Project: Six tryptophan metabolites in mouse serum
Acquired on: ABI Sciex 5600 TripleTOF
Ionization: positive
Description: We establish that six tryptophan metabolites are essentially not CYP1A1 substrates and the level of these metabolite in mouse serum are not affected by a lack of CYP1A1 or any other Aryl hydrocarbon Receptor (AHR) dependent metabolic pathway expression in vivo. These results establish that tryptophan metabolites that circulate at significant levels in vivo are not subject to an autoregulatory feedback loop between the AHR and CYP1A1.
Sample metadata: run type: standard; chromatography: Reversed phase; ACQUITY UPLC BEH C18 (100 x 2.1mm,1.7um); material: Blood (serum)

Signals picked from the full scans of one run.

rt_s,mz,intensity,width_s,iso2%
490,409.281,3.7e2,19,-
490,258.887,3.1e2,10,-
490,401.218,2.9e2,17,-
490,459.256,2.7e2,14,-
490,249.182,2.6e2,12,-
490,221.154,2.5e2,21,-
490,184.885,2.5e2,12,-
490,161.009,2.4e2,12,-
490,447.293,2.0e2,55,-
490,525.363,2.0e2,12,-
490,323.148,1.9e2,21,-
490,293.194,1.8e2,17,-
490,80.049,1.8e2,10,-
490,209.935,1.7e2,31,-
490,204.096,1.7e2,17,-
490,337.224,1.4e2,55,-
490,213.072,1.3e2,14,-
490,242.887,1.2e2,17,-
490,148.932,1.2e2,86,-
490,302.166,1.1e2,62,-
490,283.115,1.1e2,31,-
490,116.974,1.1e2,24,-
490,174.954,1.0e2,24,-
490,167.918,1.0e2,24,-
490,385.221,7.7e1,17,-
492,329.157,4.5e2,21,-
492,358.199,3.8e2,17,-
492,279.159,3.7e2,14,-
492,357.190,3.1e2,21,-
492,255.121,3.0e2,57,-
492,371.316,2.8e2,12,-
492,235.167,2.5e2,7,-
492,140.997,2.4e2,21,-
492,371.205,2.3e2,40,-
492,163.076,1.9e2,21,-
492,313.160,1.9e2,26,-
492,125.963,1.7e2,90,-
492,337.161,1.5e2,38,-
492,120.969,1.3e2,14,-
492,426.311,1.2e2,29,-
